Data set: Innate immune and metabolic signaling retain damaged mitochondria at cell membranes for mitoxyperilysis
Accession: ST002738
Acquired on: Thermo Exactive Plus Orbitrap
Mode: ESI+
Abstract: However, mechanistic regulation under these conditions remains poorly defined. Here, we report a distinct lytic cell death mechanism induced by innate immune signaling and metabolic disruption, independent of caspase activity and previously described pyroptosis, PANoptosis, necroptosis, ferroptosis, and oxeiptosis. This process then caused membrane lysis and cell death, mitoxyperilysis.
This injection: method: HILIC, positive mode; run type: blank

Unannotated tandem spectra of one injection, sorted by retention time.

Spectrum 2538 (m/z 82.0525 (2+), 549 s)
```
- 82.052 <100>
- 64.997 <46>
- 55.037 <31>
- 96.854 <26>
- 71.682 <24>
- 68.873 <21>
- 56.983 <18>
- 55.118 <18>
- 59.663 <17>
```

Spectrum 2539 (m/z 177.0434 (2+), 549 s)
```
- 153.937 <100>
- 89.060 <95>
- 159.080 <85>
- 136.076 <49>
- 136.087 <48>
- 59.049 <48>
- 135.117 <47>
- 96.995 <43>
- 159.117 <43>
- 131.086 <41>
- 135.926 <36>
- 107.085 <34>
- 137.070 <31>
- 135.066 <31>
```

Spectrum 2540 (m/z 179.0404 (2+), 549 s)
```
- 137.082 <100>
- 133.101 <77>
- 161.096 <70>
- 137.096 <68>
- 119.085 <34>
- 95.085 <32>
- 121.065 <31>
- 121.101 <31>
- 97.039 <29>
- 136.087 <26>
- 123.117 <25>
- 56.013 <23>
- 164.040 <21>
- 109.101 <21>
```

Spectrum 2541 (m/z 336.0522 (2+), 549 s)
```
- 194.948 <100>
- 235.513 <81>
- 215.876 <80>
- 165.517 <78>
- 90.110 <76>
- 202.531 <75>
- 248.641 <75>
- 205.322 <73>
- 96.061 <71>
- 152.524 <70>
- 112.012 <66>
- 87.306 <66>
- 87.457 <65>
- 104.472 <64>
```

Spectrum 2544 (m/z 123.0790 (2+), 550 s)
```
- 82.053 <100>
- 123.080 <32>
- 81.070 <8>
- 95.086 <4>
```

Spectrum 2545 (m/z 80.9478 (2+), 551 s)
```
- 54.034 <100>
- 80.948 <37>
- 79.054 <10>
```

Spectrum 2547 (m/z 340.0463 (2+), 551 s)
```
- 102.055 <100>
- 260.314 <59>
- 216.240 <58>
- 183.322 <58>
- 247.511 <56>
- 214.536 <56>
- 69.070 <54>
- 118.575 <54>
- 112.569 <53>
- 73.034 <48>
- 89.107 <46>
- 87.044 <45>
- 73.528 <44>
- 56.351 <44>
```

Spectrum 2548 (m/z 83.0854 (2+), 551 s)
```
- 55.055 <100>
- 56.050 <17>
- 83.085 <9>
```

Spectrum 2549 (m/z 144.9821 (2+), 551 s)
```
- 121.966 <100>
- 62.929 <13>
- 89.060 <8>
- 57.070 <7>
```

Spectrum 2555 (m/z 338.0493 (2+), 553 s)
```
- 183.085 <100>
- 232.071 <67>
- 71.037 <36>
- 182.082 <35>
- 155.090 <30>
- 154.087 <25>
- 96.995 <24>
- 256.264 <19>
- 164.323 <19>
- 164.361 <18>
- 269.185 <18>
- 265.065 <18>
- 113.110 <17>
- 118.808 <17>
```

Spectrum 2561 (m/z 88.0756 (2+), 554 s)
```
- 88.076 <100>
- 70.065 <23>
- 72.998 <3>
- 91.621 <2>
- 60.045 <1>
```

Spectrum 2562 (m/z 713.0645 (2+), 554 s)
```
- 179.041 <100>
- 177.044 <97>
- 181.038 <27>
- 285.047 <19>
- 71.037 <18>
- 287.044 <13>
- 338.050 <11>
- 283.050 <10>
- 340.048 <8>
- 88.064 <5>
```

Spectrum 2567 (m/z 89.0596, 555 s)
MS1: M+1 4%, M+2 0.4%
```
- 89.060 <100>
- 58.029 <18>
- 72.044 <18>
- 80.099 <3>
- 62.937 <3>
```

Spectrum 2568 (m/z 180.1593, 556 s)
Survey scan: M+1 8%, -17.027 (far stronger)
```
- 98.003 <100>
- 51.901 <81>
```

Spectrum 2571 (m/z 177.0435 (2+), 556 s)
```
- 159.047 <100>
- 159.117 <99>
- 96.995 <56>
- 159.080 <55>
- 149.024 <55>
- 59.049 <54>
- 131.086 <42>
- 119.085 <38>
- 89.060 <38>
- 153.937 <34>
- 135.926 <33>
- 135.117 <31>
- 95.086 <31>
- 107.085 <27>
```

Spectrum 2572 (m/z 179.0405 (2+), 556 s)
```
- 137.082 <100>
- 161.096 <29>
- 95.060 <15>
- 95.085 <14>
- 81.070 <14>
- 91.621 <14>
- 137.096 <14>
- 91.623 <13>
- 97.040 <12>
- 119.086 <11>
- 133.101 <11>
- 96.995 <11>
- 56.013 <10>
- 164.040 <10>
```

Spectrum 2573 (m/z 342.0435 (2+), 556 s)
```
- 87.044 <100>
- 344.369 <85>
- 266.064 <84>
- 222.770 <78>
- 200.681 <72>
- 165.211 <71>
- 73.034 <67>
- 102.108 <66>
- 71.037 <60>
- 58.687 <60>
- 55.368 <55>
- 51.611 <54>
- 82.014 <52>
- 67.537 <52>
```

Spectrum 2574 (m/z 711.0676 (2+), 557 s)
```
- 177.044 <100>
- 179.041 <70>
- 285.046 <21>
- 283.049 <18>
- 71.037 <16>
- 338.050 <10>
- 287.043 <5>
- 88.064 <5>
- 181.038 <4>
- 336.052 <4>
```

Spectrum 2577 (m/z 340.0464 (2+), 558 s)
```
- 102.055 <100>
- 71.037 <48>
- 322.249 <47>
- 73.034 <23>
- 275.095 <22>
- 183.194 <21>
- 57.845 <21>
- 245.253 <20>
- 83.944 <19>
- 52.673 <19>
- 94.153 <18>
- 61.887 <18>
- 72.369 <18>
- 57.223 <18>
```

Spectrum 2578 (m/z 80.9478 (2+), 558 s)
```
- 54.034 <100>
- 80.948 <63>
- 79.054 <15>
- 53.039 <5>
```

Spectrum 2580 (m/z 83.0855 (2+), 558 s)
```
- 55.055 <100>
- 56.050 <19>
- 83.086 <8>
```

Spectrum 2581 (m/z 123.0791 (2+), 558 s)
```
- 123.080 <100>
- 72.081 <32>
- 81.070 <26>
- 82.053 <26>
- 95.086 <15>
- 106.042 <14>
- 67.054 <10>
- 55.055 <8>
- 91.623 <2>
- 91.621 <2>
- 79.054 <2>
- 95.049 <2>
- 93.070 <2>
- 57.070 <1>
```

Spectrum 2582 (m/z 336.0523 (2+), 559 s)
```
- 291.241 <100>
- 310.069 <88>
- 281.181 <88>
- 151.131 <88>
- 181.077 <86>
- 236.055 <86>
- 349.372 <84>
- 334.010 <84>
- 160.349 <84>
- 106.146 <83>
- 307.452 <81>
- 230.991 <80>
- 137.897 <79>
- 95.840 <79>
```

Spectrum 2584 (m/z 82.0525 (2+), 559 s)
```
- 55.038 <100>
- 82.053 <98>
- 64.997 <49>
- 67.042 <19>
- 54.034 <17>
- 72.802 <11>
- 66.597 <11>
- 69.662 <11>
- 85.101 <11>
- 64.968 <10>
- 58.582 <10>
- 63.638 <9>
- 60.623 <9>
- 63.918 <9>
```

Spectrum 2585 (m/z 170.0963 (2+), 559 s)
```
- 170.096 <100>
- 111.092 <92>
- 70.065 <12>
- 92.049 <7>
- 59.061 <7>
- 93.057 <6>
- 68.050 <5>
- 112.076 <4>
```

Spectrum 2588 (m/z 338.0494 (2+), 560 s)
```
- 183.085 <100>
- 182.081 <77>
- 96.995 <65>
- 91.622 <49>
- 155.089 <25>
- 71.037 <22>
- 154.086 <16>
- 83.086 <15>
- 254.958 <15>
- 243.897 <15>
- 232.072 <15>
- 153.235 <14>
- 164.748 <14>
- 303.369 <13>
```

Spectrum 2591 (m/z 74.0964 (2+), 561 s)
```
- 74.096 <100>
- 56.050 <3>
- 57.034 <2>
```

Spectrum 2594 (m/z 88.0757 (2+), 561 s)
```
- 88.076 <100>
- 70.065 <27>
- 72.998 <3>
- 60.045 <1>
```

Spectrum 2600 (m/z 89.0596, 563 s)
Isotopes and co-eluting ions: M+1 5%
```
- 89.060 <100>
- 58.029 <23>
- 72.044 <15>
- 67.094 <2>
```

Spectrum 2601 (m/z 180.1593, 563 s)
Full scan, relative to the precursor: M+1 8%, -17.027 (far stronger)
```
- 75.970 <100>
- 114.138 <97>
- 143.035 <97>
- 106.056 <91>
```

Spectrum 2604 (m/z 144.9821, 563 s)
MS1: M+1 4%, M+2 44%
```
- 121.966 <100>
- 62.929 <13>
- 89.060 <5>
```

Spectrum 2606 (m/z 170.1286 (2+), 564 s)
```
- 111.092 <100>
- 70.065 <15>
- 170.129 <12>
- 68.050 <7>
- 59.061 <7>
- 92.049 <6>
- 93.057 <6>
```

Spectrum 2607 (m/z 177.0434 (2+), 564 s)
```
- 153.937 <100>
- 135.926 <67>
- 159.081 <53>
- 59.049 <29>
- 93.070 <23>
- 149.023 <23>
- 159.117 <20>
- 107.085 <20>
- 121.101 <19>
- 131.086 <17>
- 96.995 <16>
- 159.047 <15>
- 90.017 <15>
- 112.112 <14>
```

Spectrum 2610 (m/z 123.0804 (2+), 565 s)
```
- 82.053 <100>
- 123.080 <31>
- 72.081 <25>
- 106.042 <11>
- 81.070 <9>
- 55.055 <5>
```

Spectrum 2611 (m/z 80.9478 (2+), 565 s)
```
- 54.034 <100>
- 80.948 <57>
- 79.054 <14>
```

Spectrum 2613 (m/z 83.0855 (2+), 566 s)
```
- 55.055 <100>
- 56.050 <24>
- 83.086 <9>
```

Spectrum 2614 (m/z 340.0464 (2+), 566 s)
```
- 322.248 <100>
- 209.165 <65>
- 227.175 <34>
- 91.622 <32>
- 114.092 <25>
- 96.081 <10>
- 226.190 <8>
- 59.061 <7>
- 125.737 <6>
- 299.265 <6>
- 254.788 <6>
- 314.034 <6>
- 250.726 <6>
- 260.199 <6>
```

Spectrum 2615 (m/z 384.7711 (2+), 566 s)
```
- 284.683 <100>
- 334.727 <87>
- 102.091 <76>
- 202.108 <49>
- 123.117 <48>
- 234.177 <46>
- 184.133 <44>
- 193.139 <31>
- 85.065 <29>
- 335.229 <21>
- 285.183 <21>
- 384.772 <21>
- 264.667 <21>
- 184.170 <20>
```

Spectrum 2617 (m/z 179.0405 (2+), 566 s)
```
- 137.082 <100>
- 161.133 <40>
- 155.933 <36>
- 137.096 <30>
- 109.101 <19>
- 137.923 <18>
- 95.085 <18>
- 97.040 <17>
- 81.070 <17>
- 161.096 <17>
- 95.060 <16>
- 151.112 <16>
- 59.049 <14>
- 164.040 <13>
```

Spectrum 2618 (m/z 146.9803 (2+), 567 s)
```
- 123.964 <100>
- 64.927 <16>
- 105.954 <4>
```

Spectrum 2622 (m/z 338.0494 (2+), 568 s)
```
- 83.049 <100>
- 183.085 <95>
- 182.082 <56>
- 155.090 <47>
- 154.087 <45>
- 96.995 <43>
- 71.037 <22>
- 307.766 <14>
- 328.524 <13>
- 187.754 <13>
- 347.819 <13>
- 89.060 <12>
- 171.851 <12>
- 133.086 <11>
```

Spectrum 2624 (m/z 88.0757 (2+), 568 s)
```
- 88.076 <100>
- 70.065 <25>
- 72.998 <3>
- 60.045 <1>
- 56.050 <1>
```

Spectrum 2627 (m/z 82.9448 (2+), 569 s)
```
- 55.055 <100>
- 56.050 <33>
- 82.945 <9>
```

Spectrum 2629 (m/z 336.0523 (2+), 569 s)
```
- 314.817 <100>
- 211.747 <97>
- 196.679 <97>
- 152.938 <94>
- 145.322 <91>
- 127.129 <89>
- 97.065 <87>
- 71.037 <85>
- 99.743 <85>
- 80.948 <83>
- 194.435 <83>
- 74.647 <82>
- 147.150 <82>
- 70.389 <79>
```

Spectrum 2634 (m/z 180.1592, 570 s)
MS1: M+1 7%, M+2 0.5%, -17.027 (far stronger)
```
- 138.086 <100>
- 132.056 <90>
- 105.868 <87>
- 176.963 <85>
- 147.048 <84>
- 128.974 <83>
- 162.091 <82>
- 170.800 <80>
- 135.066 <79>
- 141.073 <75>
- 132.144 <72>
```

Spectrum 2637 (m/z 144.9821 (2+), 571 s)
```
- 121.966 <100>
- 62.929 <14>
- 89.060 <5>
- 103.955 <5>
- 57.070 <4>
```

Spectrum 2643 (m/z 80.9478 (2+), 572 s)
```
- 80.948 <100>
- 54.034 <73>
- 79.054 <21>
- 53.039 <5>
```

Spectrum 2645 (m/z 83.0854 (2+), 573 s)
```
- 55.055 <100>
- 56.050 <26>
- 83.086 <8>
```

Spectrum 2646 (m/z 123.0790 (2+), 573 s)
```
- 82.053 <100>
- 72.081 <68>
- 123.080 <67>
- 106.042 <31>
- 81.070 <17>
- 55.055 <14>
- 95.086 <10>
- 67.054 <6>
```

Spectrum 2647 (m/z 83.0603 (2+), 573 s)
```
- 55.055 <100>
- 83.060 <27>
- 56.050 <19>
```

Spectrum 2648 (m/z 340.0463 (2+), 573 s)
```
- 322.248 <100>
- 209.165 <66>
- 114.092 <32>
- 227.175 <21>
- 96.081 <9>
- 113.107 <8>
- 304.817 <6>
- 322.486 <5>
- 247.903 <5>
- 329.451 <5>
- 308.393 <5>
- 288.822 <5>
- 199.779 <4>
- 162.048 <4>
```

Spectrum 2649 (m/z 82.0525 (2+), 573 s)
```
- 91.621 <100>
- 64.997 <59>
- 82.052 <24>
- 55.646 <22>
- 93.539 <22>
- 88.773 <21>
- 78.230 <21>
- 89.561 <21>
- 85.330 <20>
- 67.948 <20>
- 50.467 <19>
- 91.351 <19>
- 50.425 <18>
```

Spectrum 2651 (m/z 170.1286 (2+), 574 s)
```
- 111.092 <100>
- 70.065 <13>
- 170.129 <11>
- 59.061 <6>
- 68.050 <6>
- 92.049 <6>
```

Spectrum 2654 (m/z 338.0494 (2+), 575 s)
```
- 182.081 <100>
- 183.085 <96>
- 83.049 <58>
- 155.090 <57>
- 154.086 <48>
- 296.149 <22>
- 96.995 <14>
- 286.910 <14>
- 232.073 <14>
- 71.037 <14>
- 140.405 <13>
- 264.238 <13>
- 220.061 <13>
- 173.325 <13>
```

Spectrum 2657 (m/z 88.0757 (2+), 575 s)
```
- 88.076 <100>
- 70.065 <24>
- 72.998 <4>
- 60.045 <2>
- 56.050 <1>
```

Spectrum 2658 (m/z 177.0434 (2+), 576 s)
```
- 153.937 <100>
- 135.926 <61>
- 159.047 <32>
- 159.081 <30>
- 91.621 <29>
- 59.049 <17>
- 149.023 <17>
- 121.101 <16>
- 159.117 <15>
- 107.086 <13>
- 131.086 <12>
- 149.096 <11>
- 96.995 <11>
- 89.060 <10>
```

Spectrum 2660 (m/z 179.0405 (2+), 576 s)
```
- 137.082 <100>
- 155.934 <39>
- 161.132 <26>
- 95.085 <25>
- 119.085 <22>
- 164.040 <22>
- 133.101 <22>
- 137.096 <19>
- 96.995 <19>
- 105.070 <18>
- 179.037 <18>
- 137.923 <17>
- 161.096 <16>
- 81.070 <16>
```

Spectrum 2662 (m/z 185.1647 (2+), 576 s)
```
- 185.165 <100>
- 167.154 <13>
- 100.112 <8>
- 112.076 <7>
- 123.117 <6>
- 59.061 <5>
- 68.050 <5>
- 126.111 <4>
- 126.128 <2>
- 58.065 <2>
- 109.101 <1>
- 154.155 <1>
- 153.803 <1>
- 161.972 <1>
```

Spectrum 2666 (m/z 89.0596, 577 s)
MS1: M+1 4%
```
- 89.060 <100>
- 58.029 <24>
- 72.044 <14>
- 71.068 <2>
- 53.032 <2>
```

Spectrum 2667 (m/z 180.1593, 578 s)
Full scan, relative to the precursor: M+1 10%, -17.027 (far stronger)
```
- 147.997 <100>
- 152.084 <94>
- 111.956 <80>
- 112.016 <76>
```

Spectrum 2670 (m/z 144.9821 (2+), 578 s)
```
- 121.966 <100>
- 62.929 <14>
- 103.955 <4>
```

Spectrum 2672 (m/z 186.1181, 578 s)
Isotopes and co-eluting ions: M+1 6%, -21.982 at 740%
```
- 186.118 <100>
- 86.060 <7>
- 123.117 <6>
- 168.158 <5>
- 85.065 <4>
- 168.102 <4>
- 121.966 <3>
- 83.049 <3>
- 102.055 <3>
- 101.116 <3>
- 98.889 <3>
- 80.871 <3>
- 80.097 <2>
- 54.949 <2>
```

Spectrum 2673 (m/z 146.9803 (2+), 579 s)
```
- 123.964 <100>
- 64.927 <14>
- 105.954 <4>
```

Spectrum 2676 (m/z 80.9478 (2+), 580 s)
```
- 80.948 <100>
- 54.034 <79>
- 79.054 <37>
- 53.039 <5>
```

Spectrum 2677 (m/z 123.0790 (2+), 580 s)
```
- 82.053 <100>
- 72.081 <52>
- 123.080 <37>
- 106.042 <23>
- 55.055 <9>
- 81.070 <9>
- 95.086 <5>
- 67.054 <5>
```

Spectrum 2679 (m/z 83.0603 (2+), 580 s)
```
- 55.055 <100>
- 56.050 <56>
- 83.060 <53>
```

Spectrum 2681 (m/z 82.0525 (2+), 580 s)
```
- 55.037 <100>
- 82.053 <97>
- 64.997 <41>
- 54.034 <27>
- 95.257 <18>
- 67.042 <17>
- 66.947 <14>
- 83.605 <14>
- 51.382 <14>
- 68.322 <14>
- 59.077 <13>
```

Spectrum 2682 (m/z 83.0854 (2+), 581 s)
```
- 55.055 <100>
- 56.050 <44>
- 83.085 <9>
```

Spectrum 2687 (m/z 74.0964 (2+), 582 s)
```
- 74.096 <100>
- 56.050 <5>
- 57.034 <2>
```

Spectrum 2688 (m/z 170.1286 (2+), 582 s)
```
- 111.092 <100>
- 70.065 <12>
- 170.129 <11>
- 68.050 <7>
- 59.061 <6>
- 112.076 <5>
- 92.049 <5>
- 93.057 <5>
```

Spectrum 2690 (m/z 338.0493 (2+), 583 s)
```
- 183.085 <100>
- 182.081 <53>
- 154.086 <45>
- 96.995 <30>
- 155.089 <18>
- 296.150 <14>
- 71.037 <9>
- 283.012 <9>
- 173.372 <9>
- 331.692 <9>
- 206.441 <8>
- 303.171 <8>
- 91.155 <8>
- 216.509 <8>
```

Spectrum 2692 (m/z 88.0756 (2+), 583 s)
```
- 88.076 <100>
- 70.065 <26>
- 72.998 <3>
- 60.045 <1>
```

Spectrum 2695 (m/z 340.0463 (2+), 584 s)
```
- 322.247 <100>
- 209.165 <92>
- 227.175 <53>
- 114.092 <22>
- 286.224 <18>
- 289.548 <17>
- 71.037 <17>
- 193.290 <16>
- 299.511 <16>
- 118.599 <16>
- 254.416 <15>
- 120.935 <15>
- 121.988 <14>
- 230.860 <14>
```

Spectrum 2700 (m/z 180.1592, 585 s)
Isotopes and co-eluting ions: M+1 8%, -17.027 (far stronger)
```
- 133.848 <100>
- 167.870 <97>
- 92.947 <97>
- 152.014 <85>
- 130.147 <83>
- 150.055 <75>
- 105.048 <72>
- 57.998 <66>
```

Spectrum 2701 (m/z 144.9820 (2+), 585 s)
```
- 121.966 <100>
- 62.929 <13>
- 103.955 <4>
```

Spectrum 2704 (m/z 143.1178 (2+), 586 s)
```
- 143.118 <100>
- 125.107 <23>
- 71.060 <6>
- 96.081 <4>
- 59.061 <3>
- 102.091 <3>
- 84.081 <3>
- 55.055 <2>
- 85.065 <1>
- 57.070 <1>
```

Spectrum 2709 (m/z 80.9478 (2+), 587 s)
```
- 54.034 <100>
- 80.948 <59>
- 79.054 <19>
- 53.039 <6>
```

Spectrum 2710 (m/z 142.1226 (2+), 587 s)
```
- 57.070 <100>
- 55.055 <45>
- 114.091 <31>
- 142.123 <18>
- 118.967 <14>
- 100.087 <14>
- 83.049 <13>
- 100.050 <13>
- 60.045 <11>
- 83.085 <11>
- 101.096 <9>
- 59.061 <6>
- 96.081 <5>
- 69.070 <5>
```

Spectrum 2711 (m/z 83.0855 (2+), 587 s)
```
- 55.055 <100>
- 56.050 <17>
- 83.085 <9>
```

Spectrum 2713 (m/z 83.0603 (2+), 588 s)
```
- 55.055 <100>
- 83.060 <28>
- 56.050 <18>
```

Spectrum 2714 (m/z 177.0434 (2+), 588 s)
```
- 153.937 <100>
- 135.926 <52>
- 159.117 <36>
- 149.023 <33>
- 159.081 <17>
- 59.049 <15>
- 121.101 <14>
- 131.086 <13>
- 107.085 <13>
- 96.995 <12>
- 135.117 <11>
- 171.948 <10>
- 159.047 <10>
- 94.899 <9>
```

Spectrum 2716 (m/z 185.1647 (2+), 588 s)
```
- 185.165 <100>
- 167.154 <14>
- 100.112 <12>
- 59.061 <7>
- 68.050 <5>
- 126.128 <5>
- 112.076 <5>
- 126.111 <2>
- 141.138 <2>
- 123.117 <1>
- 109.101 <1>
- 139.075 <1>
- 84.081 <1>
- 55.054 <1>
```

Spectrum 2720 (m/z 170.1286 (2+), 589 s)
```
- 111.092 <100>
- 70.065 <14>
- 170.129 <11>
- 68.050 <6>
- 59.061 <6>
- 93.057 <4>
- 92.049 <4>
```

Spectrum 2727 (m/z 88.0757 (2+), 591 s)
```
- 88.076 <100>
- 70.065 <24>
- 72.998 <3>
- 60.045 <1>
- 56.050 <1>
```

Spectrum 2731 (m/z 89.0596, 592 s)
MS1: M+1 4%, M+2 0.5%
```
- 89.060 <100>
- 72.044 <17>
- 72.081 <15>
- 58.029 <13>
- 55.055 <3>
```

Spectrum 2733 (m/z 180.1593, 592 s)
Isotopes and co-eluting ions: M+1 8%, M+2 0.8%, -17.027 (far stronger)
```
- 162.092 <100>
- 79.897 <67>
- 128.949 <65>
- 145.995 <64>
- 87.940 <59>
```

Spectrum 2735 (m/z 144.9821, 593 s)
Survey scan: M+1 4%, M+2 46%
```
- 121.966 <100>
- 62.929 <14>
- 103.956 <4>
```

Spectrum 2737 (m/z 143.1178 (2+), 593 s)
```
- 143.118 <100>
- 125.107 <22>
- 71.060 <6>
- 59.061 <4>
- 96.081 <3>
- 84.081 <3>
- 102.091 <2>
- 85.065 <2>
- 57.070 <1>
- 55.055 <1>
- 81.045 <1>
- 58.073 <1>
- 97.101 <1>
```

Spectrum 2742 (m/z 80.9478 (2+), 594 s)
```
- 80.948 <100>
- 54.034 <41>
- 79.054 <22>
- 53.039 <2>
```

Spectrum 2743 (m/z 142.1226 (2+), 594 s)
```
- 57.070 <100>
- 55.055 <43>
- 114.091 <32>
- 83.049 <29>
- 83.086 <14>
- 60.045 <13>
- 142.123 <12>
- 100.087 <10>
- 100.051 <9>
- 118.967 <8>
- 101.096 <8>
- 59.061 <5>
- 69.070 <4>
```

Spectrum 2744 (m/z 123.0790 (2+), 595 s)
```
- 82.053 <100>
- 72.081 <62>
- 123.080 <52>
- 106.042 <25>
- 81.070 <13>
- 55.055 <12>
- 95.085 <8>
- 67.054 <5>
```
